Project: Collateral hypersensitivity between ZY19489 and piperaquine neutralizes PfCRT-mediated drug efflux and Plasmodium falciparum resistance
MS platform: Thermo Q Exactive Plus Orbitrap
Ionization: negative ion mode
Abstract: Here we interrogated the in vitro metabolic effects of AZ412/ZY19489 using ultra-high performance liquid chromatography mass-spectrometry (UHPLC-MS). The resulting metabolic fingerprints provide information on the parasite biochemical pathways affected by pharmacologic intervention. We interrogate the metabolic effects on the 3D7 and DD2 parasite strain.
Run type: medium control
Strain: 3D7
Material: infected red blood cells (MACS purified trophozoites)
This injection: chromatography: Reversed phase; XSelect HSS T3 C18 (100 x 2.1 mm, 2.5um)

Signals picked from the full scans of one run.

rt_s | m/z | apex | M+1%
893 | 292.178 | 5.8e4 | -
893 | 140.994 | 5.6e4 | -
895 | 172.099 | 3.3e5 | 8
895 | 341.246 | 6.2e4 | -
896 | 208.135 | 4.0e5 | 13
896 | 198.005 | 8.5e4 | -
897 | 355.262 | 2.6e5 | 19
897 | 219.993 | 1.7e5 | 12
897 | 127.077 | 1.2e5 | -
898 | 217.072 | 4.7e5 | 9
898 | 244.156 | 1.1e5 | -
898 | 280.133 | 6.7e4 | -
898 | 270.136 | 5.9e4 | -
899 | 174.961 | 6.5e4 | -
900 | 174.954 | 9.2e4 | -
900 | 304.178 | 8.4e4 | -
900 | 302.162 | 7.2e4 | -
901 | 151.020 | 1.1e5 | -
901 | 169.049 | 6.4e4 | -
902 | 187.062 | 7.3e4 | -
902 | 152.020 | 6.1e4 | -
902 | 275.151 | 5.6e4 | -
903 | 121.030 | 4.3e5 | -
903 | 219.028 | 3.5e5 | 14
903 | 262.039 | 3.3e5 | -
903 | 263.035 | 2.3e5 | -
903 | 217.035 | 2.1e5 | -
903 | 194.031 | 1.2e5 | -
903 | 238.038 | 9.7e4 | -
903 | 306.046 | 7.9e4 | -
903 | 202.039 | 6.7e4 | -
903 | 179.015 | 6.5e4 | -
903 | 131.014 | 6.3e4 | -
903 | 305.050 | 6.3e4 | -
903 | 127.002 | 5.8e4 | -
903 | 216.039 | 5.7e4 | -
903 | 218.032 | 4.1e5 | -
903 | 261.042 | 2.0e5 | -
903 | 169.088 | 1.7e5 | 10
903 | 195.027 | 1.3e5 | -
903 | 220.027 | 1.2e5 | -
903 | 165.039 | 1.2e5 | -
903 | 150.024 | 9.3e4 | -
903 | 151.023 | 8.8e4 | -
903 | 239.035 | 7.3e4 | -
903 | 260.046 | 6.9e4 | -
903 | 174.025 | 5.8e4 | -
904 | 203.035 | 7.9e4 | -
904 | 182.010 | 7.7e4 | -
905 | 164.036 | 5.0e5 | -
905 | 226.000 | 1.1e5 | -
906 | 204.015 | 5.8e4 | -
906 | 230.140 | 7.7e4 | -
906 | 284.115 | 7.0e4 | -
906 | 175.021 | 6.2e4 | -
907 | 289.167 | 1.7e5 | -
907 | 222.024 | 9.4e4 | -
908 | 286.240 | 5.1e5 | 19
909 | 159.122 | 6.4e4 | -
909 | 159.081 | 6.1e4 | -
909 | 184.098 | 5.9e4 | -
909 | 271.121 | 1.5e5 | -
909 | 144.046 | 1.4e5 | -
909 | 192.067 | 1.3e5 | -
909 | 159.124 | 8.8e4 | -
909 | 266.131 | 7.9e4 | -
909 | 286.133 | 7.7e4 | -
910 | 205.106 | 2.1e5 | -
910 | 146.062 | 1.7e5 | -
910 | 357.050 | 1.3e5 | -
910 | 315.128 | 6.7e4 | -
911 | 327.200 | 5.6e5 | 18
911 | 241.106 | 2.4e5 | 11
911 | 287.130 | 9.9e4 | -
911 | 242.213 | 7.4e4 | -
911 | 333.193 | 5.8e4 | -
911 | 264.132 | 4.1e5 | 11
911 | 316.125 | 1.8e5 | -
911 | 326.203 | 1.4e5 | 16
911 | 204.110 | 6.3e4 | -
912 | 272.117 | 5.9e5 | 8
912 | 247.117 | 5.3e5 | 9
912 | 202.114 | 4.2e5 | -
912 | 388.272 | 2.9e5 | 22
912 | 246.121 | 2.7e5 | 12
912 | 317.121 | 2.0e5 | -
912 | 224.130 | 1.0e5 | -
912 | 245.121 | 8.2e4 | -
912 | 195.080 | 8.1e4 | -
912 | 358.225 | 7.7e4 | -
912 | 221.121 | 7.3e4 | -
912 | 275.109 | 6.5e4 | -
912 | 185.100 | 6.5e4 | -
912 | 165.020 | 5.9e5 | -
912 | 217.126 | 7.7e4 | -
913 | 167.072 | 6.0e4 | -
913 | 392.267 | 5.9e4 | -
914 | 158.091 | 3.4e5 | -
914 | 261.096 | 1.2e5 | -
914 | 401.340 | 1.0e5 | -
914 | 263.112 | 9.5e4 | -
914 | 156.103 | 5.9e5 | 8
914 | 214.146 | 9.7e4 | -
914 | 166.023 | 6.9e4 | -
915 | 258.135 | 9.7e4 | -
915 | 186.078 | 8.9e4 | -
915 | 242.141 | 1.2e5 | -
915 | 219.088 | 1.0e5 | -
916 | 305.025 | 3.1e5 | 16
916 | 345.277 | 2.3e5 | 18
916 | 266.135 | 1.0e5 | -
917 | 264.138 | 2.9e5 | -
917 | 143.108 | 2.5e5 | 11
918 | 231.088 | 9.3e4 | -
918 | 284.224 | 8.5e4 | -
918 | 159.100 | 7.7e4 | -
918 | 169.062 | 6.6e4 | -
918 | 198.114 | 1.8e5 | -
918 | 232.083 | 7.3e4 | -
918 | 165.039 | 6.3e4 | -
919 | 234.091 | 7.2e4 | -
920 | 129.056 | 2.4e5 | -
921 | 189.095 | 2.4e5 | 9
921 | 188.036 | 1.8e5 | 11
921 | 258.102 | 9.7e4 | -
921 | 199.052 | 9.7e4 | -
921 | 118.030 | 6.7e4 | -
921 | 251.112 | 3.8e5 | 8
921 | 250.116 | 1.9e5 | 8
921 | 259.098 | 1.5e5 | -
921 | 328.956 | 1.4e5 | -
921 | 204.125 | 9.0e4 | -
921 | 305.198 | 8.9e4 | -
921 | 227.091 | 8.4e4 | -
921 | 243.172 | 8.2e4 | -
921 | 232.105 | 7.1e4 | -
922 | 215.093 | 7.5e4 | -
922 | 374.256 | 6.6e4 | -
923 | 279.107 | 1.6e5 | -
923 | 226.070 | 5.9e4 | -
924 | 143.072 | 4.8e5 | -
924 | 186.114 | 2.2e5 | -
924 | 278.111 | 7.5e4 | -
924 | 258.208 | 5.6e4 | -
925 | 170.119 | 4.1e5 | -
925 | 191.093 | 1.5e5 | -
925 | 203.093 | 6.1e4 | -
925 | 290.198 | 7.2e4 | -
925 | 266.154 | 6.3e4 | -
926 | 233.104 | 2.3e5 | -
926 | 168.104 | 2.1e5 | 10
926 | 188.093 | 1.3e5 | -
926 | 282.208 | 1.1e5 | -
926 | 165.039 | 6.0e4 | -
926 | 394.886 | 5.8e4 | -
928 | 229.995 | 7.9e4 | -
929 | 217.072 | 5.8e5 | 11
929 | 228.161 | 2.2e5 | -
929 | 189.077 | 1.6e5 | -
929 | 155.002 | 1.4e5 | -
929 | 227.130 | 1.4e5 | 15
929 | 399.324 | 1.2e5 | 22
929 | 142.088 | 1.1e5 | -
929 | 276.108 | 8.3e4 | -
929 | 153.016 | 7.5e4 | -
929 | 281.123 | 8.5e4 | -
929 | 250.122 | 5.9e4 | -
930 | 272.024 | 5.7e5 | 11
930 | 274.167 | 5.2e5 | 15
930 | 394.106 | 1.4e5 | 24
930 | 521.985 | 1.3e5 | -
930 | 328.251 | 9.4e4 | 19
934 | 305.025 | 1.3e5 | 16
934 | 263.998 | 1.2e5 | 12
935 | 300.019 | 8.7e4 | 13
936 | 300.219 | 7.8e4 | 18
939 | 264.953 | 5.5e4 | -
939 | 303.194 | 2.7e5 | 16
939 | 286.167 | 1.4e5 | 15
941 | 505.990 | 6.2e5 | 10
943 | 306.193 | 7.3e4 | 19
947 | 282.149 | 3.8e5 | 13
948 | 357.277 | 8.9e4 | 21
951 | 300.255 | 1.6e5 | 17
952 | 264.138 | 2.2e5 | 13
953 | 271.955 | 2.9e5 | 6
954 | 347.025 | 1.3e5 | 17
954 | 411.397 | 7.9e4 | 31
954 | 452.984 | 6.5e4 | 14
956 | 392.265 | 1.5e5 | 16
956 | 255.960 | 1.0e5 | -
957 | 391.269 | 6.9e4 | 17
960 | 516.767 | 3.7e5 | -
960 | 576.788 | 3.0e5 | -
960 | 534.777 | 1.5e5 | -
962 | 415.356 | 1.6e5 | 24
963 | 256.229 | 2.2e5 | 17
963 | 886.853 | 9.2e4 | 22
963 | 391.311 | 6.2e4 | -
964 | 358.321 | 6.5e4 | -
